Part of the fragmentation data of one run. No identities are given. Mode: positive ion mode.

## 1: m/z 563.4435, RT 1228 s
Big peaks	57.071 69.071 83.086 93.070 95.086 102.063 195.099 209.117
Mid-size peaks	246.249

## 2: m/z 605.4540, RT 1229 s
Big peaks	57.071 67.055 69.071 81.070 95.086 109.102
Mid-size peaks	55.055 71.086 83.086 119.040 179.946 184.050

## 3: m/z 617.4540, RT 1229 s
Big peaks	71.326
Mid-size peaks	97.705 97.711
Small peaks	58.399 101.877 201.247 220.685 341.529

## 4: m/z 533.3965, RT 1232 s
Big peaks	263.164
Mid-size peaks	57.071 89.060 143.016 213.214 248.838 405.466 447.865

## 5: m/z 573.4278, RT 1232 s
Big peaks	55.997 85.102 89.060 144.881 216.969 256.064
Mid-size peaks	145.054

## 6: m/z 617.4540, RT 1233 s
Big peaks	95.086 109.004 298.785 336.074 493.450

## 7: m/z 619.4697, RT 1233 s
Big peaks	135.950 213.044 221.140 281.837 349.990 386.391

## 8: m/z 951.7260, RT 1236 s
Big peaks	72.935 75.953 77.955 81.071 86.097 179.785 227.200 255.311 417.796 863.629

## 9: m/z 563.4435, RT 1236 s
Big peaks	57.071 69.071 71.086 83.086 209.117
Mid-size peaks	81.070 111.025 159.006 181.986 532.693

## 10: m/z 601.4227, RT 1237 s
Big peaks	81.071 87.970 89.060 91.079 164.792 342.252 487.805 534.136

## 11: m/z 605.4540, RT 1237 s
Big peaks	69.071 71.086 81.071 195.144 369.151
Mid-size peaks	55.067 97.969

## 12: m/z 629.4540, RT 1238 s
Big peaks	71.315
Mid-size peaks	97.703 97.709
Small peaks	65.437 72.771 78.329 95.086 97.939 104.425 113.634 140.749 157.305 309.080

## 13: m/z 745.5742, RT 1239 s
Big peaks	184.073
Mid-size peaks	86.097 125.000
Small peaks	60.082 104.107 185.076

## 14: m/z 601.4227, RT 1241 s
Big peaks	71.342
Mid-size peaks	97.703 97.710
Small peaks	59.857 84.489 85.768 95.086 96.169 96.425 131.550 294.737 461.219

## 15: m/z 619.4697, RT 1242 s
Big peaks	71.317
Mid-size peaks	71.313 97.708
Small peaks	50.297 51.359 67.284 69.071 108.139 603.872

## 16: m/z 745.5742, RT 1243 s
Big peaks	184.073
Mid-size peaks	86.097 125.000
Small peaks	60.082 81.070 95.086 104.107 109.102 185.077 227.837 377.227

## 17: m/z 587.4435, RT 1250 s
Big peaks	50.046 81.071 234.837 449.351 548.701

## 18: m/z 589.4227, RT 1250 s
Big peaks	56.042 185.103 185.118 397.864 398.814

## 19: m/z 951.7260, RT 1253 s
Big peaks	86.097 117.133 129.048 162.211 164.812 271.744 341.287 715.001 910.333 929.483

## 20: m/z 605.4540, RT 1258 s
Big peaks	57.071 81.070 278.765 367.855 592.652
Mid-size peaks	165.977 463.933

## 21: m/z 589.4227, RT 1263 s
Big peaks	193.013 319.154
Mid-size peaks	440.141 546.939

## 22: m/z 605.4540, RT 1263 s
Big peaks	71.086 83.086 100.874 517.457 602.755
Mid-size peaks	220.747

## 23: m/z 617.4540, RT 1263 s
Big peaks	55.055 57.071 67.055 69.071 81.070 83.086 95.086 97.101 109.102
Mid-size peaks	71.976 137.850 274.848 550.715 582.511

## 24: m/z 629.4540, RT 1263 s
Big peaks	71.316
Mid-size peaks	71.312 97.706
Small peaks	67.458 73.289 89.103 99.762 119.247 215.777 241.474

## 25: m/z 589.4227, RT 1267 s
Big peaks	68.074 81.071 84.871 90.016 470.331 527.579 539.011

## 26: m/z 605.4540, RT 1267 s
Big peaks	57.071 83.086 517.458
Mid-size peaks	344.096 482.544

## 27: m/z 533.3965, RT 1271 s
Big peaks	57.071 179.107 263.164
Mid-size peaks	55.019 95.086 143.016 164.115 206.054 223.989 235.804 386.048 410.791 464.238 514.195

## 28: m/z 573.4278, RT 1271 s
Big peaks	67.055 70.060 381.015 406.289

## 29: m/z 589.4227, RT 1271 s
Big peaks	62.073 90.120 93.012 175.098

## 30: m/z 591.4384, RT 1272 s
Big peaks	57.071 89.060 175.092 197.880 226.858 234.074 433.238

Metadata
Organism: Homo sapiens
Acquired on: Q Exactive Plus
Sample: extract: MTBE/methanol; material: blood plasma
Data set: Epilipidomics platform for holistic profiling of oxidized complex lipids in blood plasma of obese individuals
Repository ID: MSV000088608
